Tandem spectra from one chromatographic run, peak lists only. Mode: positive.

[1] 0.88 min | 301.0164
m/z | 179.188 | 185.083 | 186.091 | 187.091 | 204.033 | 221.058 | 222.060 | 223.056 | 267.088 | 291.081 | 299.123 | 301.018
Relative intensity | 0.04 | 0.10 | 0.33 | 0.05 | 0.10 | 1.00 | 0.13 | 0.27 | 0.04 | 0.04 | 0.05 | 0.18

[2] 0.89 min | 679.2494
m/z | 115.027 | 151.032 | 223.028 | 337.106 | 338.066 | 338.109 | 365.136 | 366.139 | 425.043 | 485.054 | 494.986 | 498.089 | 558.846 | 639.807
Relative intensity | 0.06 | 0.05 | 0.05 | 0.28 | 0.06 | 0.12 | 1.00 | 0.27 | 0.05 | 0.06 | 0.05 | 0.06 | 0.05 | 0.05

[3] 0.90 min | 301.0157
m/z | 157.077 | 163.076 | 186.087 | 187.091 | 204.035 | 221.057 | 222.063 | 223.054 | 301.018
Relative intensity | 0.04 | 0.04 | 0.12 | 0.12 | 0.07 | 1.00 | 0.11 | 0.17 | 0.14

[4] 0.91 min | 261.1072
m/z | 116.031 | 132.093 | 133.012 | 150.058 | 150.090 | 168.040 | 189.990 | 190.956 | 197.127 | 199.056 | 203.024 | 223.049 | 244.147 | 261.108
Relative intensity | 0.05 | 0.05 | 0.06 | 0.07 | 0.05 | 0.06 | 0.07 | 0.05 | 0.06 | 0.05 | 0.06 | 0.06 | 0.05 | 1.00

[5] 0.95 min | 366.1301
m/z | 190.047 | 201.080 | 210.076 | 217.074 | 221.065 | 229.108 | 233.076 | 234.083 | 239.082 | 279.120 | 288.927 | 289.001 | 295.090 | 318.104
Relative intensity | 0.24 | 0.17 | 0.14 | 0.16 | 0.14 | 0.21 | 1.00 | 0.15 | 0.21 | 0.15 | 0.14 | 0.17 | 0.19 | 0.16

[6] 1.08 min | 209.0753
m/z | 105.028 | 123.038 | 144.074 | 148.903 | 149.058 | 150.056 | 160.103 | 163.041 | 179.911 | 179.970 | 183.042 | 191.126 | 205.011 | 209.079
Relative intensity | 0.43 | 0.04 | 0.06 | 0.05 | 1.00 | 0.07 | 0.05 | 0.07 | 0.04 | 0.05 | 0.04 | 0.05 | 0.04 | 0.34

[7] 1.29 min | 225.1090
m/z | 83.081 | 100.041 | 105.026 | 131.075 | 141.063 | 169.049 | 169.083 | 181.047 | 187.971 | 206.075 | 208.978 | 209.157 | 225.107
Relative intensity | 0.06 | 0.08 | 0.07 | 0.08 | 0.06 | 0.06 | 0.07 | 0.07 | 0.06 | 0.07 | 0.07 | 0.08 | 1.00

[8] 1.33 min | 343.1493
m/z | 105.028 | 106.042 | 134.052 | 163.073 | 164.072 | 191.023 | 217.076 | 220.093 | 237.068 | 277.064 | 277.872 | 278.092 | 286.895 | 326.216
Relative intensity | 0.43 | 0.08 | 0.10 | 1.00 | 0.11 | 0.07 | 0.08 | 0.07 | 0.07 | 0.07 | 0.09 | 0.06 | 0.06 | 0.06

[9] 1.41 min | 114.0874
m/z | 90.943 | 100.939 | 114.088
Relative intensity | 0.12 | 0.19 | 1.00

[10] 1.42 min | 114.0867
m/z | 96.076 | 114.087
Relative intensity | 0.05 | 1.00

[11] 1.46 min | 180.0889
m/z | 119.046 | 125.091 | 127.031 | 142.072 | 143.102 | 157.030 | 157.051 | 159.170 | 162.077 | 171.084 | 174.978 | 180.089
Relative intensity | 0.05 | 0.07 | 0.05 | 0.05 | 0.12 | 0.05 | 0.06 | 0.04 | 0.04 | 1.00 | 0.05 | 0.63

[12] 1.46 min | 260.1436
m/z | 125.091 | 130.043 | 139.997 | 143.107 | 145.114 | 158.975 | 162.074 | 171.083 | 180.089 | 198.111 | 199.065 | 217.079 | 231.074 | 243.036
Relative intensity | 0.17 | 0.09 | 0.11 | 0.25 | 0.08 | 0.08 | 0.13 | 0.73 | 1.00 | 0.08 | 0.17 | 0.12 | 0.13 | 0.10

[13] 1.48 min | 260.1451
m/z | 125.091 | 132.097 | 143.103 | 162.078 | 168.075 | 171.084 | 180.089 | 181.093 | 181.124 | 188.073 | 195.950 | 217.074 | 232.002 | 244.108
Relative intensity | 0.08 | 0.14 | 0.29 | 0.13 | 0.08 | 0.56 | 1.00 | 0.15 | 0.07 | 0.07 | 0.07 | 0.24 | 0.08 | 0.12

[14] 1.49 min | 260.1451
m/z | 86.091 | 125.090 | 130.047 | 132.097 | 143.102 | 159.023 | 171.084 | 171.814 | 176.980 | 180.089 | 199.058 | 215.037 | 217.068 | 218.081
Relative intensity | 0.06 | 0.06 | 0.05 | 0.08 | 0.28 | 0.04 | 0.43 | 0.05 | 0.05 | 1.00 | 0.08 | 0.09 | 0.14 | 0.05

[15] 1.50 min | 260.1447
m/z | 84.040 | 97.097 | 117.931 | 125.098 | 143.101 | 162.090 | 171.085 | 172.089 | 180.089 | 188.070 | 217.076
Relative intensity | 0.05 | 0.06 | 0.04 | 0.04 | 0.26 | 0.04 | 0.49 | 0.04 | 1.00 | 0.04 | 0.08

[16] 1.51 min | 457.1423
m/z | 162.085 | 199.060 | 217.073 | 258.054 | 279.048 | 285.062 | 295.043 | 297.035 | 297.127 | 313.019 | 313.051 | 315.045 | 316.045 | 340.132
Relative intensity | 0.10 | 0.18 | 0.14 | 0.08 | 0.10 | 0.12 | 0.08 | 0.64 | 0.11 | 0.12 | 0.09 | 1.00 | 0.22 | 0.10

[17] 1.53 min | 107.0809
m/z | 79.046 | 91.024 | 97.005 | 105.065 | 107.082
Relative intensity | 0.19 | 0.09 | 0.10 | 0.18 | 1.00

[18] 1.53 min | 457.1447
m/z | 149.056 | 199.065 | 217.072 | 257.049 | 265.026 | 279.028 | 280.037 | 297.031 | 299.050 | 313.058 | 315.048 | 318.037 | 429.036 | 457.146
Relative intensity | 0.17 | 0.08 | 0.10 | 0.07 | 0.12 | 0.13 | 0.10 | 0.47 | 0.08 | 0.18 | 1.00 | 0.08 | 0.07 | 0.24

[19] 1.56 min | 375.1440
m/z | 143.103 | 149.057 | 150.063 | 183.099 | 213.106 | 215.036 | 233.047 | 257.050 | 295.117 | 296.101 | 298.092 | 303.092 | 339.125 | 357.139
Relative intensity | 0.09 | 1.00 | 0.08 | 0.21 | 0.15 | 0.13 | 0.13 | 0.12 | 0.07 | 0.08 | 0.07 | 0.07 | 0.37 | 0.14

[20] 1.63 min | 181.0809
m/z | 105.030 | 113.959 | 127.014 | 138.085 | 149.010 | 159.969 | 161.007 | 165.081 | 171.087 | 177.979 | 181.080
Relative intensity | 0.25 | 0.06 | 0.12 | 0.08 | 0.08 | 0.15 | 0.13 | 0.13 | 0.13 | 0.16 | 1.00

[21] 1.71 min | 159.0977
m/z | 97.060 | 106.985 | 107.948 | 112.026 | 123.077 | 124.998 | 128.948 | 135.023 | 135.944 | 139.961 | 141.065 | 141.089 | 145.046 | 159.095
Relative intensity | 0.24 | 0.11 | 0.10 | 0.07 | 0.10 | 0.21 | 0.11 | 0.06 | 0.06 | 0.06 | 0.09 | 1.00 | 0.07 | 0.11

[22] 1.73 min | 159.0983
m/z | 81.063 | 97.060 | 99.078 | 108.031 | 113.069 | 113.091 | 117.929 | 123.075 | 125.000 | 141.089 | 141.153
Relative intensity | 0.07 | 0.15 | 0.14 | 0.08 | 0.04 | 0.13 | 0.05 | 0.17 | 0.15 | 1.00 | 0.05

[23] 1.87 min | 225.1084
m/z | 99.076 | 105.026 | 113.962 | 130.960 | 133.022 | 165.050 | 167.057 | 183.040 | 184.936 | 192.111 | 203.056 | 207.127 | 223.098 | 225.108
Relative intensity | 0.10 | 0.16 | 0.09 | 0.06 | 0.10 | 0.07 | 0.06 | 0.10 | 0.07 | 0.08 | 0.21 | 0.09 | 0.08 | 1.00

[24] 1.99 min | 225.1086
m/z | 81.024 | 83.087 | 121.097 | 123.036 | 132.957 | 145.095 | 150.009 | 167.104 | 168.100 | 179.137 | 191.140 | 207.098 | 209.148 | 225.108
Relative intensity | 0.04 | 0.04 | 0.04 | 0.04 | 0.05 | 0.03 | 0.04 | 0.05 | 0.05 | 0.04 | 0.04 | 0.07 | 0.04 | 1.00

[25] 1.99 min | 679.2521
m/z | 139.032 | 289.125 | 337.106 | 338.107 | 365.095 | 365.137 | 366.138 | 407.164 | 461.060 | 469.020 | 472.128 | 526.877 | 567.077 | 617.205
Relative intensity | 0.06 | 0.06 | 0.67 | 0.24 | 0.06 | 1.00 | 0.40 | 0.07 | 0.06 | 0.06 | 0.06 | 0.06 | 0.06 | 0.06

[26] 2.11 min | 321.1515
m/z | 123.050 | 123.078 | 137.093 | 139.038 | 153.050 | 158.089 | 180.075 | 191.058 | 206.097 | 257.072 | 303.144 | 304.141 | 305.084 | 321.152
Relative intensity | 0.03 | 0.03 | 0.03 | 0.03 | 0.03 | 0.04 | 0.03 | 0.03 | 0.03 | 0.03 | 0.40 | 0.05 | 0.04 | 1.00

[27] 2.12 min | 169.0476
m/z | 109.024 | 109.061 | 123.077 | 126.027 | 141.052 | 169.046
Relative intensity | 0.14 | 0.03 | 0.03 | 0.10 | 0.62 | 1.00

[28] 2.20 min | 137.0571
m/z | 120.038 | 137.057
Relative intensity | 0.04 | 1.00

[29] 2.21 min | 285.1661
m/z | 89.055 | 90.059 | 97.063 | 99.035 | 127.071 | 133.089 | 145.058 | 171.112 | 254.091 | 258.077 | 267.161 | 268.164 | 283.148 | 285.167
Relative intensity | 0.20 | 0.20 | 0.11 | 0.09 | 0.13 | 0.09 | 0.10 | 0.09 | 0.10 | 0.14 | 0.24 | 0.18 | 0.19 | 1.00

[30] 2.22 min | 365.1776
m/z | 85.095 | 126.091 | 183.051 | 185.081 | 205.082 | 216.079 | 268.071 | 273.947 | 298.085 | 299.094 | 324.201 | 347.169 | 363.168 | 365.179
Relative intensity | 0.03 | 0.03 | 0.03 | 0.10 | 0.03 | 0.03 | 0.05 | 0.03 | 0.04 | 0.04 | 0.05 | 0.39 | 0.04 | 1.00

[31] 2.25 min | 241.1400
m/z | 85.058 | 95.052 | 127.086 | 158.992 | 167.107 | 200.030 | 201.002 | 214.046 | 217.051 | 222.043 | 222.120 | 223.087 | 224.046 | 241.141
Relative intensity | 0.07 | 0.08 | 0.07 | 0.08 | 0.10 | 0.08 | 0.07 | 0.07 | 0.10 | 0.09 | 0.08 | 0.09 | 0.07 | 1.00

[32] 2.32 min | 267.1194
m/z | 95.079 | 106.033 | 137.104 | 153.053 | 170.079 | 173.096 | 180.076 | 209.115 | 228.978 | 230.080 | 233.194 | 265.069 | 265.140 | 267.119
Relative intensity | 0.07 | 0.06 | 0.05 | 0.07 | 0.05 | 0.06 | 0.08 | 0.05 | 0.06 | 0.05 | 0.06 | 0.06 | 0.06 | 1.00

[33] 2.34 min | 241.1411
m/z | 105.029 | 113.054 | 123.080 | 130.117 | 139.061 | 141.056 | 151.075 | 155.111 | 179.047 | 181.082 | 188.069 | 222.109 | 223.130 | 241.140
Relative intensity | 0.06 | 0.04 | 0.06 | 0.07 | 0.04 | 0.05 | 0.04 | 0.04 | 0.05 | 0.05 | 0.06 | 0.06 | 0.09 | 1.00

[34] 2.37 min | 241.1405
m/z | 93.063 | 123.076 | 126.053 | 131.083 | 143.107 | 155.103 | 165.091 | 177.084 | 190.094 | 197.132 | 207.137 | 223.109 | 224.139 | 241.141
Relative intensity | 0.04 | 0.07 | 0.20 | 0.04 | 0.04 | 0.05 | 0.06 | 0.08 | 0.04 | 0.07 | 0.08 | 0.12 | 0.05 | 1.00

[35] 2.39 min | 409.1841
m/z | 106.025 | 124.034 | 192.072 | 203.048 | 209.081 | 225.107 | 235.091 | 249.107 | 250.074 | 268.078 | 278.162 | 349.185 | 407.190 | 409.183
Relative intensity | 0.02 | 0.02 | 0.01 | 0.02 | 0.03 | 0.02 | 0.01 | 0.01 | 0.03 | 0.04 | 0.02 | 0.03 | 0.27 | 1.00

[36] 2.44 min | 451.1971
m/z | 224.044 | 230.077 | 235.150 | 237.189 | 271.031 | 279.129 | 281.136 | 283.158 | 329.145 | 371.145 | 380.162 | 390.161 | 433.190 | 433.226
Relative intensity | 0.25 | 0.23 | 0.25 | 0.26 | 0.46 | 0.33 | 1.00 | 0.53 | 0.29 | 0.25 | 0.33 | 0.29 | 0.28 | 0.28

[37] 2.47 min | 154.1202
m/z | 95.081 | 109.097 | 110.096 | 111.040 | 111.963 | 125.060 | 125.091 | 127.108 | 132.048 | 134.073 | 137.079 | 143.054 | 154.121
Relative intensity | 0.05 | 0.08 | 0.08 | 0.04 | 0.04 | 0.16 | 0.05 | 0.07 | 0.05 | 0.04 | 0.06 | 0.07 | 1.00

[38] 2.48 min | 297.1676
m/z | 165.027 | 179.111 | 181.051 | 202.110 | 216.040 | 248.073 | 250.109 | 263.122 | 272.073 | 278.101 | 280.154 | 295.112 | 295.145 | 297.167
Relative intensity | 0.14 | 0.14 | 0.13 | 0.12 | 0.13 | 0.15 | 0.13 | 0.18 | 0.22 | 0.12 | 0.13 | 0.15 | 0.26 | 1.00

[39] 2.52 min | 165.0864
m/z | 105.032 | 107.079 | 123.080 | 128.046 | 131.046 | 133.062 | 137.046 | 143.033 | 147.088 | 148.053 | 149.054 | 162.075 | 165.086
Relative intensity | 0.08 | 0.08 | 0.05 | 0.06 | 0.10 | 0.04 | 0.07 | 0.08 | 0.08 | 0.09 | 0.05 | 0.09 | 1.00

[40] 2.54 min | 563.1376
m/z | 181.044 | 217.086 | 249.070 | 251.125 | 253.135 | 277.066 | 309.167 | 323.143 | 337.102 | 338.108 | 365.084 | 365.132 | 387.134 | 563.136
Relative intensity | 0.05 | 0.03 | 0.07 | 0.03 | 0.05 | 0.05 | 0.04 | 0.06 | 0.29 | 0.05 | 0.12 | 0.03 | 0.14 | 1.00

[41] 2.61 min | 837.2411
m/z | 156.009 | 249.112 | 285.021 | 286.023 | 287.017 | 288.022
Relative intensity | 0.17 | 0.12 | 1.00 | 0.10 | 0.35 | 0.05

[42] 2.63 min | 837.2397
m/z | 156.010 | 249.114 | 267.124 | 285.021 | 286.023 | 287.019
Relative intensity | 0.18 | 0.08 | 0.08 | 1.00 | 0.22 | 0.30

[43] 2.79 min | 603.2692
m/z | 227.059 | 245.068 | 263.079 | 415.164 | 416.168 | 417.166 | 433.175
Relative intensity | 0.05 | 0.13 | 0.12 | 1.00 | 0.24 | 0.05 | 0.04

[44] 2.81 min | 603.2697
m/z | 245.068 | 263.080 | 291.120 | 365.140 | 415.163 | 415.224 | 416.165 | 417.165
Relative intensity | 0.08 | 0.17 | 0.13 | 0.06 | 1.00 | 0.04 | 0.27 | 0.05

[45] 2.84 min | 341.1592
m/z | 141.089 | 163.072 | 169.047 | 170.055 | 181.047 | 182.052 | 197.115 | 267.161 | 273.114 | 291.121 | 305.136 | 339.181 | 339.222 | 341.160
Relative intensity | 0.09 | 0.19 | 1.00 | 0.99 | 0.48 | 0.09 | 0.10 | 0.20 | 0.09 | 0.15 | 0.09 | 0.37 | 0.19 | 0.37

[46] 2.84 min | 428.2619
m/z | 80.051 | 87.038 | 89.056 | 90.059 | 102.066 | 124.078 | 131.066 | 133.084 | 155.095 | 177.110 | 199.122 | 221.139 | 426.251 | 428.263
Relative intensity | 0.16 | 0.15 | 0.61 | 0.11 | 0.12 | 0.36 | 0.11 | 1.00 | 0.19 | 0.56 | 0.15 | 0.27 | 0.17 | 0.15

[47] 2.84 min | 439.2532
m/z | 87.039 | 89.055 | 133.082 | 144.073 | 151.069 | 163.068 | 166.089 | 177.110 | 188.101 | 221.139 | 276.162 | 437.184 | 437.246 | 439.255
Relative intensity | 0.16 | 0.82 | 0.69 | 1.00 | 0.18 | 0.18 | 0.56 | 0.35 | 0.47 | 0.22 | 0.15 | 0.45 | 0.77 | 0.62

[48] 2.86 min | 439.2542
m/z | 89.054 | 133.084 | 144.076 | 166.088 | 177.111 | 210.117 | 267.118 | 281.145 | 307.201 | 385.141 | 405.179 | 437.179 | 437.250 | 439.254
Relative intensity | 0.38 | 0.56 | 0.21 | 0.27 | 0.16 | 0.17 | 0.14 | 0.11 | 0.12 | 0.12 | 0.12 | 0.14 | 1.00 | 0.41

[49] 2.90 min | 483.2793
m/z | 89.054 | 133.082 | 144.073 | 155.102 | 166.088 | 177.115 | 188.100 | 210.113 | 221.141 | 254.141 | 283.173 | 480.233 | 481.237 | 481.269
Relative intensity | 0.74 | 0.52 | 0.61 | 0.16 | 0.98 | 0.54 | 1.00 | 0.33 | 0.41 | 0.41 | 0.25 | 0.17 | 0.82 | 0.55

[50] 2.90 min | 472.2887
m/z | 89.054 | 102.064 | 133.082 | 155.096 | 177.111 | 221.140 | 231.065 | 233.081 | 243.159 | 262.111 | 267.153 | 279.145 | 452.273 | 469.278
Relative intensity | 0.81 | 0.22 | 1.00 | 0.73 | 0.65 | 0.37 | 0.17 | 0.41 | 0.16 | 0.18 | 0.17 | 0.19 | 0.17 | 0.52

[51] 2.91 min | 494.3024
m/z | 80.049 | 89.056 | 133.083 | 146.091 | 151.036 | 155.096 | 177.111 | 188.099 | 199.126 | 221.140 | 243.153 | 281.134 | 283.154 | 491.262
Relative intensity | 0.12 | 0.75 | 1.00 | 0.13 | 0.15 | 0.43 | 0.81 | 0.13 | 0.42 | 0.36 | 0.13 | 0.13 | 0.25 | 0.21

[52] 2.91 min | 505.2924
m/z | 89.055 | 133.081 | 144.074 | 166.088 | 177.113 | 188.103 | 210.113 | 211.169 | 221.139 | 232.127 | 233.075 | 239.156 | 293.134 | 502.264
Relative intensity | 0.72 | 0.78 | 0.42 | 1.00 | 0.37 | 0.43 | 0.54 | 0.20 | 0.16 | 0.19 | 0.26 | 0.14 | 0.24 | 0.16

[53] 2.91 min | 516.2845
m/z | 89.054 | 133.080 | 188.103 | 210.116 | 233.076 | 305.098 | 307.122 | 307.149 | 309.157 | 505.290 | 513.276 | 513.770 | 514.285 | 516.282
Relative intensity | 0.04 | 0.06 | 0.06 | 0.03 | 0.04 | 0.03 | 0.02 | 0.08 | 0.02 | 0.03 | 0.06 | 0.05 | 0.03 | 1.00

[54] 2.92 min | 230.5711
m/z | 105.029 | 145.014 | 149.058 | 150.061 | 160.992 | 163.025 | 179.001 | 181.035 | 197.010 | 207.052 | 208.056 | 215.022 | 216.028 | 225.063
Relative intensity | 1.00 | 0.10 | 0.28 | 0.21 | 0.14 | 0.15 | 0.37 | 0.07 | 0.39 | 0.17 | 0.05 | 0.51 | 0.05 | 0.28

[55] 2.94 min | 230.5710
m/z | 105.029 | 106.033 | 145.015 | 149.058 | 150.061 | 160.988 | 163.026 | 179.000 | 197.010 | 207.050 | 215.023 | 225.064
Relative intensity | 1.00 | 0.10 | 0.17 | 0.24 | 0.17 | 0.12 | 0.17 | 0.14 | 0.35 | 0.16 | 0.30 | 0.16

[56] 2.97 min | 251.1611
m/z | 95.047 | 125.091 | 173.138 | 179.071 | 180.069 | 191.099 | 192.050 | 208.131 | 229.072 | 232.138 | 234.150 | 235.119 | 235.156 | 251.161
Relative intensity | 0.03 | 0.03 | 0.03 | 0.02 | 0.03 | 0.02 | 0.03 | 0.03 | 0.06 | 0.04 | 0.02 | 0.02 | 0.03 | 1.00

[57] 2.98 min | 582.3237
m/z | 89.055 | 124.079 | 133.082 | 155.099 | 177.109 | 199.123 | 221.138 | 267.154 | 337.108 | 579.344 | 579.823 | 580.279 | 580.340 | 582.324
Relative intensity | 0.18 | 0.08 | 0.37 | 0.11 | 0.29 | 0.07 | 0.12 | 0.07 | 0.06 | 0.12 | 0.11 | 0.06 | 0.06 | 1.00

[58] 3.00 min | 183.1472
m/z | 85.060 | 123.113 | 124.123 | 125.056 | 125.088 | 127.076 | 150.063 | 156.134 | 159.047 | 159.968 | 161.098 | 165.127 | 171.072 | 183.146
Relative intensity | 0.08 | 0.11 | 0.08 | 0.09 | 0.11 | 0.11 | 0.10 | 1.00 | 0.10 | 0.14 | 0.13 | 0.10 | 0.09 | 0.60

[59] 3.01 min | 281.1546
m/z | 107.045 | 108.049 | 133.062 | 147.078 | 161.097 | 187.108 | 189.081 | 207.064 | 227.127 | 247.136 | 262.142 | 263.142 | 265.141 | 279.157
Relative intensity | 0.98 | 0.17 | 0.52 | 0.31 | 0.34 | 0.69 | 0.18 | 0.14 | 0.25 | 0.24 | 1.00 | 0.32 | 0.21 | 0.20

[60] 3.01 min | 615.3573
m/z | 89.055 | 133.081 | 144.073 | 163.039 | 166.088 | 177.111 | 181.050 | 210.113 | 305.144 | 387.147 | 611.819 | 612.324 | 613.362 | 615.362
Relative intensity | 0.49 | 1.00 | 0.24 | 0.30 | 0.32 | 0.46 | 0.57 | 0.32 | 0.38 | 0.27 | 0.25 | 0.37 | 0.72 | 0.24

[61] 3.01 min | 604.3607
m/z | 89.055 | 133.083 | 155.099 | 177.109 | 221.137 | 243.150 | 265.162 | 289.145 | 337.104 | 338.110 | 351.214 | 365.140 | 393.189 | 601.847
Relative intensity | 0.62 | 1.00 | 0.27 | 0.52 | 0.15 | 0.35 | 0.16 | 0.14 | 0.47 | 0.15 | 0.17 | 0.26 | 0.18 | 0.24

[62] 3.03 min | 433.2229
m/z | 107.046 | 131.046 | 133.064 | 147.077 | 173.055 | 173.091 | 187.108 | 233.080 | 307.168 | 308.175 | 319.170 | 349.180 | 361.179 | 379.194
Relative intensity | 0.23 | 0.16 | 0.09 | 0.10 | 0.10 | 0.09 | 0.31 | 0.14 | 1.00 | 0.14 | 0.11 | 0.31 | 0.26 | 0.09

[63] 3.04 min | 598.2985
m/z | 133.046 | 184.071 | 283.169 | 295.103 | 307.168 | 308.171 | 331.171 | 337.104 | 349.181 | 361.182 | 380.200 | 595.341 | 596.358 | 598.300
Relative intensity | 0.11 | 1.00 | 0.10 | 0.07 | 0.17 | 0.07 | 0.05 | 0.05 | 0.05 | 0.04 | 0.04 | 0.15 | 0.06 | 0.58

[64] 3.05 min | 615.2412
m/z | 117.091 | 135.081 | 185.070 | 249.142 | 281.154 | 337.105 | 369.229 | 379.127 | 417.148 | 612.227 | 612.320 | 613.233 | 613.349 | 615.241
Relative intensity | 0.02 | 0.03 | 0.03 | 0.03 | 0.03 | 0.02 | 0.02 | 0.02 | 0.05 | 0.03 | 0.02 | 0.07 | 0.07 | 1.00

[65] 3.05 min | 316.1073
m/z | 149.057 | 150.061 | 188.067 | 259.093
Relative intensity | 1.00 | 0.12 | 0.04 | 0.09

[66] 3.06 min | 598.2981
m/z | 89.052 | 184.071 | 192.078 | 280.149 | 297.079 | 337.109 | 349.178 | 370.147 | 387.134 | 481.281 | 501.905 | 595.345 | 596.338 | 598.299
Relative intensity | 0.11 | 0.86 | 0.13 | 0.10 | 0.12 | 0.11 | 0.10 | 0.10 | 0.12 | 0.11 | 0.11 | 0.75 | 0.27 | 1.00

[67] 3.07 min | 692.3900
m/z | 89.053 | 133.082 | 177.109 | 199.127 | 243.149 | 259.158 | 294.178 | 309.193 | 337.108 | 351.220 | 524.313 | 689.896 | 690.365 | 692.388
Relative intensity | 0.18 | 0.30 | 0.16 | 0.14 | 0.13 | 0.12 | 0.14 | 0.10 | 0.14 | 0.12 | 0.10 | 0.12 | 0.10 | 1.00

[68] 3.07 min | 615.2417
m/z | 123.038 | 207.093 | 309.177 | 315.089 | 329.102 | 369.161 | 371.100 | 385.129 | 500.754 | 611.337 | 612.338 | 613.238 | 613.355 | 615.240
Relative intensity | 0.06 | 0.07 | 0.06 | 0.10 | 0.12 | 0.07 | 0.06 | 0.06 | 0.06 | 0.10 | 0.10 | 0.10 | 0.14 | 1.00

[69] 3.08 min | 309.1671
m/z | 137.093 | 161.128 | 163.108 | 173.098 | 187.105 | 193.120 | 212.108 | 267.109 | 273.184 | 291.155 | 291.207 | 307.155 | 307.182 | 309.168
Relative intensity | 0.04 | 0.02 | 0.04 | 0.03 | 0.02 | 0.02 | 0.03 | 0.02 | 0.04 | 0.03 | 0.02 | 0.05 | 0.03 | 1.00

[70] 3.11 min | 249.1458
m/z | 123.114 | 127.109 | 128.056 | 146.074 | 158.995 | 165.091 | 167.072 | 172.068 | 177.004 | 186.095 | 206.087 | 217.008 | 231.076 | 249.145
Relative intensity | 0.02 | 0.02 | 0.03 | 0.04 | 0.02 | 0.02 | 0.05 | 0.04 | 0.05 | 0.03 | 0.04 | 0.03 | 0.03 | 1.00

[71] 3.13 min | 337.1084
m/z | 99.039 | 127.072 | 165.121 | 173.061 | 197.009 | 203.080 | 229.124 | 233.088 | 265.116 | 265.150 | 335.145 | 335.184 | 335.224 | 337.105
Relative intensity | 0.03 | 0.02 | 0.02 | 0.02 | 0.01 | 0.01 | 0.01 | 0.01 | 0.02 | 0.02 | 0.04 | 0.19 | 0.03 | 1.00

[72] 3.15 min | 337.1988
m/z | 141.118 | 143.082 | 202.095 | 213.095 | 215.156 | 218.051 | 223.138 | 232.071 | 249.169 | 256.110 | 286.152 | 305.142 | 335.184 | 337.199
Relative intensity | 0.01 | 0.02 | 0.01 | 0.01 | 0.01 | 0.02 | 0.02 | 0.01 | 0.01 | 0.01 | 0.02 | 0.02 | 0.19 | 1.00

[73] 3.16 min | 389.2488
m/z | 117.088 | 143.094 | 155.102 | 167.068 | 191.071 | 196.135 | 235.100 | 313.224 | 317.209 | 337.116 | 352.253 | 374.206 | 387.234 | 389.251
Relative intensity | 0.03 | 0.03 | 0.06 | 0.04 | 0.03 | 0.03 | 0.04 | 0.03 | 0.03 | 0.04 | 0.04 | 0.03 | 0.04 | 1.00

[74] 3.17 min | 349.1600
m/z | 123.078 | 125.093 | 159.047 | 167.107 | 170.051 | 175.111 | 235.091 | 288.081 | 305.172 | 333.163 | 347.113 | 347.148 | 347.183 | 349.163
Relative intensity | 0.02 | 0.03 | 0.02 | 0.03 | 0.02 | 0.03 | 0.03 | 0.02 | 0.05 | 0.03 | 0.02 | 0.06 | 0.07 | 1.00

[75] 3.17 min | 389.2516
m/z | 123.044 | 143.105 | 147.037 | 174.093 | 191.105 | 246.082 | 259.047 | 270.181 | 293.212 | 347.213 | 371.138 | 387.179 | 387.231 | 389.252
Relative intensity | 0.04 | 0.05 | 0.04 | 0.04 | 0.06 | 0.04 | 0.05 | 0.04 | 0.06 | 0.04 | 0.04 | 0.06 | 0.04 | 1.00

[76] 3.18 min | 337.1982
m/z | 81.063 | 125.091 | 145.078 | 176.149 | 178.064 | 230.061 | 237.128 | 256.162 | 273.103 | 317.169 | 320.185 | 335.142 | 335.185 | 337.197
Relative intensity | 0.02 | 0.03 | 0.01 | 0.01 | 0.01 | 0.01 | 0.01 | 0.01 | 0.02 | 0.02 | 0.01 | 0.02 | 0.15 | 1.00

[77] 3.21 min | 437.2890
m/z | 193.082 | 263.120 | 265.145 | 281.923 | 349.169 | 417.225 | 435.236 | 437.287
Relative intensity | 0.03 | 0.03 | 0.04 | 0.03 | 0.03 | 0.03 | 0.73 | 1.00

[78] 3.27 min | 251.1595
m/z | 137.095 | 139.032 | 147.115 | 167.145 | 168.100 | 203.071 | 207.084 | 210.939 | 211.095 | 217.118 | 222.915 | 233.109 | 233.155 | 251.160
Relative intensity | 0.04 | 0.05 | 0.04 | 0.05 | 0.05 | 0.05 | 0.05 | 0.05 | 0.06 | 0.06 | 0.05 | 0.06 | 0.04 | 1.00

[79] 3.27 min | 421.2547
m/z | 121.097 | 123.039 | 143.096 | 207.098 | 225.129 | 298.153 | 305.140 | 363.229 | 383.219 | 390.187 | 403.253 | 419.204 | 419.243 | 421.257
Relative intensity | 0.05 | 0.08 | 0.04 | 0.06 | 0.09 | 0.06 | 0.07 | 0.08 | 0.05 | 0.05 | 0.08 | 0.23 | 0.50 | 1.00

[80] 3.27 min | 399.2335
m/z | 93.062 | 95.055 | 121.098 | 175.144 | 183.096 | 234.112 | 245.148 | 257.187 | 267.991 | 345.238 | 363.209 | 363.256 | 397.205 | 399.236
Relative intensity | 0.08 | 0.08 | 0.10 | 0.09 | 0.11 | 0.09 | 0.08 | 0.08 | 0.08 | 0.10 | 0.08 | 0.18 | 0.13 | 1.00

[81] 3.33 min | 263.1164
m/z | 99.086 | 116.002 | 123.051 | 137.091 | 139.031 | 189.129 | 195.089 | 209.101 | 217.125 | 221.147 | 230.104 | 253.097 | 261.109 | 263.116
Relative intensity | 0.06 | 0.05 | 0.06 | 0.05 | 0.06 | 0.04 | 0.05 | 0.05 | 0.04 | 0.04 | 0.06 | 0.07 | 1.00 | 0.53

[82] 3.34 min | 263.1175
m/z | 86.055 | 161.086 | 161.131 | 170.099 | 199.096 | 201.159 | 203.112 | 212.091 | 213.084 | 225.132 | 245.154 | 246.146 | 261.109 | 263.116
Relative intensity | 0.09 | 0.11 | 0.11 | 0.14 | 0.10 | 0.11 | 0.10 | 0.11 | 0.12 | 0.13 | 0.10 | 0.08 | 1.00 | 0.31

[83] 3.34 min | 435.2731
m/z | 227.131 | 237.107 | 261.108 | 278.122 | 333.173 | 335.186 | 377.233 | 383.207 | 401.215 | 419.245 | 421.218 | 433.222 | 433.257 | 435.272
Relative intensity | 0.04 | 0.03 | 0.03 | 0.02 | 0.03 | 0.03 | 0.03 | 0.03 | 0.06 | 0.02 | 0.03 | 0.18 | 0.24 | 1.00

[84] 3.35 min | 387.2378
m/z | 125.095 | 127.073 | 151.111 | 171.109 | 177.127 | 189.108 | 227.127 | 331.252 | 333.240 | 351.253 | 352.219 | 371.213 | 385.246 | 387.241
Relative intensity | 0.17 | 0.09 | 0.12 | 0.08 | 0.08 | 0.29 | 0.14 | 0.09 | 0.07 | 0.13 | 0.08 | 0.14 | 0.08 | 1.00

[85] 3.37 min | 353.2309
m/z | 107.080 | 135.118 | 163.076 | 191.136 | 193.075 | 195.096 | 223.140 | 233.112 | 258.103 | 293.205 | 334.207 | 351.143 | 351.213 | 353.231
Relative intensity | 0.02 | 0.02 | 0.03 | 0.02 | 0.02 | 0.02 | 0.03 | 0.02 | 0.03 | 0.02 | 0.03 | 0.03 | 0.14 | 1.00

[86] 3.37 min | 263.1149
m/z | 261.110
Relative intensity | 1.00

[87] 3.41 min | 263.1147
m/z | 261.110 | 263.114
Relative intensity | 1.00 | 0.25

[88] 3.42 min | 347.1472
m/z | 125.094 | 133.062 | 175.109 | 209.100 | 224.130 | 227.118 | 229.091 | 235.115 | 249.179 | 275.206 | 309.207 | 309.245 | 345.213 | 347.145
Relative intensity | 0.09 | 0.12 | 0.09 | 0.09 | 0.10 | 0.10 | 0.11 | 0.12 | 0.09 | 0.14 | 0.13 | 0.10 | 0.09 | 1.00

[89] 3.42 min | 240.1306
m/z | 105.029 | 117.087 | 163.073 | 164.077
Relative intensity | 0.20 | 0.11 | 1.00 | 0.07

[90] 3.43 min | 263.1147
m/z | 261.110 | 263.114
Relative intensity | 1.00 | 0.32

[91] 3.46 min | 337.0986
m/z | 97.070 | 147.115 | 165.097 | 182.050 | 205.116 | 212.997 | 219.121 | 236.092 | 276.175 | 279.198 | 327.158 | 335.180 | 335.221 | 337.104
Relative intensity | 0.02 | 0.02 | 0.01 | 0.02 | 0.02 | 0.01 | 0.01 | 0.02 | 0.02 | 0.04 | 0.01 | 0.05 | 0.19 | 1.00

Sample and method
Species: Homo sapiens
Mass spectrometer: maXis
Sample: material: skin; clinical group: healthy
Study: DrugMetabolism
